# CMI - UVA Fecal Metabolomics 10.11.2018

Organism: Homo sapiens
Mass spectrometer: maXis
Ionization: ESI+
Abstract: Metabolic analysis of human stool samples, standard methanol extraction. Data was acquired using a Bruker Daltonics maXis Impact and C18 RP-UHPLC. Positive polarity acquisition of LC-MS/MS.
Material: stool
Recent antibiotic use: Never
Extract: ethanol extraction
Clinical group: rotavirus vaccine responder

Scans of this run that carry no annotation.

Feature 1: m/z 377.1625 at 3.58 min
105.0329 6
160.9917 8
179.0007 9
197.0131 11
197.0816 7
206.0886 6
215.0207 7
258.1026 100
259.1028 3
295.0826 4

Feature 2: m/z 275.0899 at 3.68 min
81.0696 8
95.0500 11
97.1043 7
106.0846 6
107.0871 9
119.0850 10
149.1065 6
155.1098 9
163.1117 12
171.0676 8
173.1164 9
179.1088 7
181.1596 18
191.1106 7
193.1244 14
249.1671 6
251.1785 7
253.1112 8
259.1435 8
259.1801 12
265.1212 9
275.0905 100

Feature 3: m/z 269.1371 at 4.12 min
93.0721 9
99.0457 5
99.0816 10
107.0851 11
113.0275 5
119.0127 4
130.0011 4
149.0621 7
156.1007 5
159.1166 5
167.0256 5
194.1891 7
195.0785 4
209.1240 5
222.1803 5
233.1927 5
236.1755 4
253.1439 5
254.2095 9
254.2437 6
267.1635 4
269.1360 100

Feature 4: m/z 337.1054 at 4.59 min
85.0289 4
95.0840 5
104.0148 3
105.0734 3
111.1164 3
119.0793 3
123.0320 4
130.0643 7
137.0961 4
163.1164 5
168.1154 3
176.0645 4
178.9987 3
187.1440 4
227.1786 4
261.2232 3
274.2000 4
314.8648 3
321.2562 6
322.2617 4
335.2217 97
337.1079 100

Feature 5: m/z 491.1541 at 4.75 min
104.1068 4
105.0334 25
106.0367 2
149.0598 24
150.0639 2
160.9919 9
179.0011 10
184.0741 5
197.0127 9
215.0239 6
334.0973 100
335.0998 8
475.1080 4

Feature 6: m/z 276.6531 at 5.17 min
81.0717 63
86.0940 54
95.0843 87
109.0639 51
109.1043 100
118.9245 60
133.0158 45
147.0869 45
154.9413 91
162.9454 67
167.0487 39
177.1498 42
180.9580 40
184.0750 75
191.1363 54
198.9693 70
209.1130 46
224.1095 40
228.9570 39
237.1873 42
267.8450 42
268.1488 43

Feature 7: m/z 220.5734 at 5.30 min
77.0391 15
105.0336 100
106.0384 10
107.0492 5
121.0994 4
130.9653 5
148.9826 6
151.9838 4
153.0186 6
153.9943 11
160.9883 12
168.9742 6
178.9997 10
196.1050 5
197.0133 16
199.9747 5
200.9810 5
201.9820 4
203.1012 4
209.0238 5
209.0697 5
215.0207 32

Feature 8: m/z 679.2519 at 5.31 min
337.1057 100
338.1080 22
365.1381 62
366.1407 10

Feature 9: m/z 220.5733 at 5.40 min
77.0391 9
81.0362 5
105.0325 100
106.0368 4
107.0865 4
108.9741 4
126.9837 4
149.9887 6
160.9923 12
161.0982 5
163.0779 11
164.0845 5
164.9618 5
164.9962 6
165.9960 5
175.0137 4
179.0056 15
184.0030 4
197.0119 27
207.0096 4
209.0664 5
215.0224 38

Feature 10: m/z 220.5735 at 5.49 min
77.0395 11
77.9212 3
93.0723 3
105.0332 100
106.0366 11
117.0001 3
120.0832 3
123.1182 5
135.0298 3
147.0677 3
160.9896 4
163.0778 16
164.0808 4
178.9754 3
178.9992 4
179.9778 3
184.0132 3
196.1292 4
197.0126 16
209.0751 5
215.0214 7
218.0651 4

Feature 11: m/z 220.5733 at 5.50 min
77.0368 3
105.0334 100
106.0360 7
109.1014 2
117.0042 2
128.9617 3
154.0174 2
160.9945 9
163.0764 32
179.0027 11
197.0145 12
209.0651 4
211.9829 2
212.9837 3
215.0241 27
216.0278 3

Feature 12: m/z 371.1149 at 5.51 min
77.0379 5
95.0495 2
105.0333 100
106.0381 7
163.0761 65
164.0790 5
341.0305 5

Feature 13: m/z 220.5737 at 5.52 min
77.0384 8
81.0334 4
93.0709 3
95.0380 2
95.0790 3
105.0329 100
106.0359 5
107.0478 3
131.0039 3
149.0581 3
153.9895 3
160.9919 12
161.9983 5
163.0774 20
164.0727 4
168.9996 4
178.9772 3
179.0010 22
197.0126 10
203.1871 3
209.0641 6
215.0227 17

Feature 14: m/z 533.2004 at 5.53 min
89.0586 12
99.0794 2
105.0336 57
133.0862 7
160.9917 10
163.0754 35
164.0799 6
177.1125 4
179.0026 10
197.0128 9
215.0233 7
301.0419 2
301.1108 21
302.1127 3
362.1282 100
363.1319 14
364.1299 4
399.1091 5
400.1102 2
503.1401 13
504.1474 6
521.1485 10

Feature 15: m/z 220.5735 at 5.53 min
81.0315 3
105.0337 100
106.0383 3
131.0600 3
131.1141 4
132.0885 4
135.1151 7
158.9696 3
160.9930 13
161.9814 4
163.0766 28
178.9988 27
182.9746 4
193.0082 3
196.9555 3
197.0127 15
202.0158 3
202.9536 3
209.0633 6
209.1349 4
215.0236 9
216.0260 3

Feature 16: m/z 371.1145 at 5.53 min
84.0701 2
85.1014 5
95.0484 3
99.0805 3
105.0338 100
106.0354 10
140.0576 2
162.9772 3
163.0762 59
165.9800 3
168.9866 2
173.0731 3
177.0806 3
200.9896 2
203.1827 2
255.1510 2
277.0375 2
293.0230 3
311.0603 5
324.3305 2
341.0336 9
342.0373 2

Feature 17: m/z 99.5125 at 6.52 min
78.9970 18
88.0080 29
89.0017 11
97.0090 100
98.0021 24

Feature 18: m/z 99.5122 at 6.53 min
78.9988 15
85.0237 14
87.0065 15
88.0028 32
88.0212 11
89.0024 25
97.0096 100
98.0067 37

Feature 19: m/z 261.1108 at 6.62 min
79.0537 12
93.0739 12
109.0653 14
123.0745 5
135.0462 5
137.9640 9
149.0106 12
157.0989 5
157.9774 10
158.0271 12
177.1599 13
205.0172 12
215.1406 11
241.0249 6
242.0829 13
261.1134 100

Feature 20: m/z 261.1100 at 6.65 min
85.1010 10
89.0520 9
104.9830 8
105.0719 10
112.9825 10
142.0649 11
144.9980 11
154.9982 9
166.8361 8
179.0352 8
194.8688 7
197.1865 10
205.0442 9
208.8971 18
208.9936 5
221.9894 12
223.0463 11
227.0553 8
233.0280 8
242.0898 10
245.0713 9
261.1127 100

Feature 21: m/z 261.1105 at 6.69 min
83.0854 5
107.0845 5
149.0682 5
150.9923 5
152.0646 5
168.9807 5
178.9864 4
208.9940 4
215.2205 4
215.9118 10
225.0439 4
225.1032 6
227.0608 6
242.2195 3
261.1122 100

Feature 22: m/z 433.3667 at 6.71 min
81.0691 28
85.0659 16
97.1001 13
111.1185 13
120.0934 10
123.0843 10
125.0578 9
135.0843 8
145.1039 10
150.1304 10
151.0757 100
152.0753 9
163.0730 11
165.0884 13
177.0895 31
177.1159 12
183.0967 9
191.1103 28
219.1417 12
264.1743 9
295.2980 35
415.3609 14

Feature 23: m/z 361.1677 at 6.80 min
105.0324 100
131.0010 56
140.9864 73
142.9811 31
143.0007 78
154.9618 39
155.0006 42
157.0215 60
163.0768 66
170.9969 36
184.9743 31
185.0128 45
196.9861 31
203.0203 57
209.0118 30
211.0276 38
223.0290 87
229.0375 49
235.0970 41
265.2581 41
278.0761 33
361.1684 75

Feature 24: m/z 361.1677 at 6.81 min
105.0349 20
115.0568 16
130.9989 21
137.1319 16
152.9888 20
154.9627 32
159.0085 20
163.0766 100
166.9963 20
168.9949 26
170.9915 21
179.0012 17
182.9906 20
185.0127 22
186.9894 42
189.0035 28
190.9997 19
207.0737 27
215.0223 18
229.0365 29
265.2527 18
283.2656 32

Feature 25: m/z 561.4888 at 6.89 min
83.0861 42
95.0826 47
97.1004 38
109.1025 26
111.1192 44
139.1095 26
165.1297 20
167.1039 24
179.0682 21
181.1607 22
189.1678 29
245.2264 44
263.2341 34
264.2439 23
307.2678 22
543.4711 28
544.4741 27
558.3918 35
559.3188 21
559.3922 43
559.4496 22
561.4830 100

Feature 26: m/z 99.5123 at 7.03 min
78.9975 10
88.0030 74
89.0033 17
97.0084 100

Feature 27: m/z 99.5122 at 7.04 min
78.9972 7
79.9988 9
83.9950 7
86.9406 4
88.0048 42
89.0013 18
92.9499 8
97.0096 100
98.0088 26

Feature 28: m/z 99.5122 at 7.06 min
85.9400 5
88.0041 40
93.0014 7
96.0137 6
97.0095 100
98.0077 42

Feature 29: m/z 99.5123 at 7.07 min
78.9992 10
79.9957 8
88.0039 43
89.0017 24
90.0008 5
92.9432 10
93.0712 6
97.0104 100
98.0065 27

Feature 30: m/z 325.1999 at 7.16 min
95.0859 14
105.0711 6
109.0629 6
116.0203 6
117.9605 10
119.0677 5
135.1156 6
137.9723 5
150.9603 6
151.1441 6
152.1129 5
164.0847 7
174.8631 6
177.1677 6
204.8639 8
233.2276 9
261.8963 8
263.8908 6
269.1437 6
279.2307 12
282.1519 5
325.1989 100

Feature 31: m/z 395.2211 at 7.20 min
116.9733 29
126.9689 23
130.9995 30
144.9937 23
156.9789 19
170.9974 16
173.0116 21
174.9881 68
176.9863 26
177.0108 19
184.9868 30
185.0095 24
187.0072 20
189.0052 31
209.0883 16
313.1713 25
331.1797 64
349.1912 75
350.1965 18
351.1869 15
367.1997 100
369.1921 32

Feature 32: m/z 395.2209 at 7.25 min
116.9731 74
116.9864 50
118.9682 39
131.0005 52
140.9852 42
141.0265 49
145.0168 38
148.9708 60
150.9557 45
173.0154 50
174.9863 100
187.0263 57
189.0024 38
191.0041 54
271.1367 44
313.1749 86
331.1775 48
349.1867 67
351.1869 61
367.2073 72
368.1995 46
393.3010 45

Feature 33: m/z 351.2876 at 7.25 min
95.0157 11
132.9768 9
143.0934 9
149.0612 8
173.0090 11
177.0109 12
181.0804 10
184.1132 8
195.0600 4
201.8602 7
238.0756 9
305.2098 9
313.2234 11
313.2896 11
322.3112 7
331.2986 7
332.3036 7
332.9082 6
333.2591 8
349.2008 12
349.2910 7
351.2906 100

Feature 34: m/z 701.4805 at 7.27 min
89.0594 5
98.0598 3
109.0995 4
132.0101 3
133.1020 5
143.0807 4
146.0969 4
251.1591 4
254.1386 4
305.0640 4
309.2812 8
311.2873 4
355.0756 4
366.3041 4
401.2509 4
402.2372 5
419.2576 4
518.7053 4
698.4122 11
698.4631 8
699.2171 4
701.4824 100

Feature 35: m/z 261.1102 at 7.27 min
113.9975 10
118.9679 10
121.0987 9
122.9688 9
130.9653 9
147.0087 8
148.9754 11
149.9814 9
152.9940 9
161.0150 10
163.9654 9
173.0100 9
176.8689 9
185.9939 9
190.8726 11
192.8750 9
200.1232 11
207.0450 9
209.1275 10
217.1383 9
233.0537 13
261.1099 100

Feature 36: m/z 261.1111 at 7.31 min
97.0918 8
105.0637 8
115.0737 8
116.8707 10
145.9797 11
150.9575 10
177.0028 8
210.8855 8
217.0371 10
226.0815 16
236.8931 10
243.0836 8
261.1138 100

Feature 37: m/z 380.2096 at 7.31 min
131.0000 44
140.9910 51
143.0004 43
154.9887 20
155.0118 19
157.0173 20
167.0044 24
170.9931 29
174.9922 27
185.0207 35
187.0079 27
189.0061 72
199.0221 26
203.0219 41
217.0368 20
241.0742 26
283.1240 19
337.1707 46
339.1810 45
341.1803 32
357.1935 100
358.2046 20

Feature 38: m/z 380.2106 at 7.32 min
131.0011 55
140.9849 54
142.9794 34
142.9994 92
152.9937 31
167.0377 45
174.9901 83
185.0075 29
189.0081 83
191.0055 46
199.0012 52
199.0267 84
203.0220 61
209.0851 28
213.0462 31
217.0430 29
241.0722 30
255.0922 34
337.1726 81
339.1855 100
341.1763 65
357.1989 98

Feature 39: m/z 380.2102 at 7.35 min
131.0004 62
140.9952 21
143.0001 21
155.0020 28
167.0365 32
181.0574 24
185.0078 54
186.9847 21
189.0065 72
199.0039 36
199.0267 56
203.0213 47
209.0832 22
227.0612 26
239.0578 21
241.0747 25
337.1709 61
338.1696 21
339.1866 100
341.1760 31
357.1935 97
359.1962 25

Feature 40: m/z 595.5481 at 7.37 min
75.0263 10
95.0182 6
99.0630 9
115.0761 12
118.0845 6
131.0903 8
132.0885 7
143.0826 5
157.0945 6
181.0486 8
181.1560 5
213.0265 5
241.1292 6
309.0555 5
319.1960 5
321.3176 7
385.2989 6
577.5350 14
592.3145 6
592.3902 8
593.3950 13
595.5496 100

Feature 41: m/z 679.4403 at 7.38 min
83.0863 2
115.0640 2
121.0680 2
149.0608 10
187.1308 2
199.1348 4
227.1287 2
238.1121 2
243.1458 2
287.0637 2
335.1678 2
337.1101 7
365.1343 21
367.1445 2
408.2655 2
557.4002 2
675.4899 3
676.1342 3
676.4390 3
677.3561 2
677.4551 2
679.4413 100

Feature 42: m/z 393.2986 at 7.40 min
78.0050 5
81.0332 4
109.0994 9
111.0891 7
112.0747 4
129.1001 4
131.0890 4
133.1037 5
134.9596 4
145.1006 9
149.0583 12
198.9382 4
201.1695 5
205.9783 4
221.1576 4
227.2154 5
241.0756 4
265.1806 5
267.2348 4
282.2300 4
391.1974 5
393.2946 100

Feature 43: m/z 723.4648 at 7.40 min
95.0830 4
119.0852 3
131.0676 3
134.0965 3
144.0572 4
145.0213 3
149.0602 7
164.1045 3
171.0114 3
175.1104 3
215.1081 3
227.0320 4
337.1066 3
493.2697 6
583.2894 3
719.0042 3
720.4996 4
720.5295 5
721.3704 5
721.4301 3
721.4694 4
723.4664 100

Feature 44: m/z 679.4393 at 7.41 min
108.0923 1
149.0601 7
163.1212 1
179.1453 2
185.0760 1
193.0912 1
330.8121 1
335.2191 1
337.1071 8
338.1072 2
349.2895 1
361.2608 1
365.1371 14
366.1362 2
393.3023 2
394.3138 1
557.4033 3
676.4709 2
677.3455 2
677.4332 1
677.4662 2
679.4413 100

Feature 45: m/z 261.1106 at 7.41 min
111.1070 15
115.9641 14
145.1028 10
149.1163 16
160.0700 10
165.1656 7
169.9495 8
172.9760 6
177.8590 7
210.8756 6
227.1047 11
233.8995 9
236.2017 11
242.0826 11
243.8670 8
251.9084 17
252.9090 8
254.9127 7
261.1109 100

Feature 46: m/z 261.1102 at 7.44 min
86.0943 10
107.0853 11
115.9630 10
117.0698 8
117.9596 11
118.9666 12
126.9665 9
135.0424 10
149.0982 15
163.9914 8
166.9870 8
222.8576 5
227.8969 5
232.8712 11
233.8988 13
235.8924 10
238.0008 8
238.8891 7
239.8839 15
255.9107 8
256.8845 11
261.1103 100

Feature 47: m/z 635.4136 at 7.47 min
95.0853 1
109.0654 2
149.0579 3
150.0632 2
151.0665 1
221.1282 2
263.1160 1
267.0837 1
299.1653 1
318.1780 1
325.2004 2
333.2137 1
337.0957 2
345.1302 1
513.3916 2
534.8479 1
632.3959 1
633.1093 1
633.1743 1
633.4346 3
633.8864 1
635.4135 100

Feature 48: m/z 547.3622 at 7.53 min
86.0948 2
86.1088 3
89.0614 3
96.0839 3
99.1217 2
149.0593 3
150.0632 3
194.9637 2
195.0639 2
197.1136 2
247.0555 2
249.0639 3
295.2177 2
317.1743 2
340.2982 2
355.1732 2
375.1900 2
454.6741 2
481.0219 2
488.2946 2
545.3425 5
547.3601 100

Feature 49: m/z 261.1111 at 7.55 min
116.9741 9
123.1135 9
127.1131 7
134.1067 7
148.9595 5
154.9636 8
157.0980 5
189.0047 9
192.9975 7
194.0091 8
201.0921 8
217.9954 12
219.8889 9
228.9028 14
233.9032 14
237.9025 6
238.8772 9
243.8862 15
245.2320 9
246.9055 5
259.1364 9
261.1106 100

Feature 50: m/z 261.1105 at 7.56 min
97.0556 7
97.0986 14
105.0375 14
111.1158 14
123.9714 13
139.9861 13
145.0988 11
148.9644 14
177.9539 11
203.8749 11
210.0945 11
211.8837 13
226.1119 15
230.8784 14
233.0322 12
233.8951 11
234.9004 8
237.9018 12
240.9367 5
243.8885 9
245.0921 15
261.1098 100

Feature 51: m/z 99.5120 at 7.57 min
78.9999 10
84.9461 2
87.9806 3
88.0047 57
89.0024 11
92.9896 3
93.0001 3
97.0100 100
98.0045 28

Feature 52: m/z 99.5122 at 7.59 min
78.9983 5
79.9976 6
83.9990 9
84.9952 5
88.0045 54
89.0003 8
89.8826 2
91.9886 3
97.0094 100
98.0076 34

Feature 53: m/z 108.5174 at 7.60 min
78.9974 59
88.0027 46
88.9986 35
97.0099 90
106.0127 100
107.0108 38

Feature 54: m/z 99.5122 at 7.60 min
78.9995 7
79.9965 10
82.0661 9
88.0042 18
89.0024 11
93.0041 8
94.0011 8
94.9443 7
95.0547 6
97.0094 100
97.9553 6
98.0066 30

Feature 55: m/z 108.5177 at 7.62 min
83.0862 12
88.0033 69
93.0790 7
97.0093 100
98.0122 21
99.9068 20
101.8732 7

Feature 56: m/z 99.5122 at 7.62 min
78.9980 9
83.9353 8
83.9957 7
88.0041 49
88.0888 7
89.0024 20
93.0010 6
97.0085 100
98.0065 28

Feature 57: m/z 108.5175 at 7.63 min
78.9986 13
88.0022 31
97.0104 100
100.0130 40
105.0274 15

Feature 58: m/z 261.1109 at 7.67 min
117.9584 5
128.9534 6
135.1138 10
149.1330 8
165.9603 12
184.1429 11
189.0141 9
206.8686 8
214.1622 9
215.8598 12
216.1256 7
220.8624 7
230.8649 6
231.8843 6
233.9127 7
243.8790 9
251.9059 9
252.9074 4
257.8864 7
261.1127 100

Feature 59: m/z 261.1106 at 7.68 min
109.0939 7
114.0367 8
123.1141 11
128.9846 9
148.9444 9
148.9891 10
160.8631 5
176.8643 11
197.0668 8
212.8728 10
214.8723 9
233.8980 16
248.9092 8
255.9099 9
261.1104 100

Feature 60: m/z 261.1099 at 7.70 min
75.0400 12
81.0684 10
106.0631 13
111.0817 9
115.9667 7
185.9923 9
190.9873 14
197.9548 9
203.9914 13
206.0642 11
217.8625 10
231.8797 14
233.8973 6
234.0987 7
236.8916 18
242.0851 9
243.8834 5
244.1385 9
249.8797 12
251.9137 17
253.8629 11
261.1090 100

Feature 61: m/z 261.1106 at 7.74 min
104.9637 7
109.0633 10
115.9623 11
116.9605 11
119.9709 9
122.0945 8
151.9975 12
155.0370 8
161.0552 5
211.8747 14
212.8776 10
214.0534 14
219.1560 9
233.9091 23
237.1256 8
239.8981 8
242.0742 4
255.9161 6
256.8594 7
261.1066 100

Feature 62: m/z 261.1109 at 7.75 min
107.0850 76
111.0441 64
126.9659 40
139.0699 100
152.9799 66
157.1016 58
182.1162 80
202.8723 64
215.8953 68
216.0534 62
220.8661 60
221.1561 58
221.9525 56
231.8970 82
234.9001 42
236.8913 78
238.8925 44
239.8779 56
243.0605 44
243.8766 66
247.0350 72
251.9081 94

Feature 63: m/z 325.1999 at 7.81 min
108.0842 9
174.9872 6
181.0826 6
193.0899 7
195.0922 8
202.8618 8
207.1290 7
217.8552 12
228.8987 18
230.8718 10
233.9058 14
243.8849 13
249.1457 11
256.8877 15
259.8932 17
261.8998 36
262.8949 7
269.9053 8
271.0779 7
279.9052 16
281.9023 18
325.1998 100
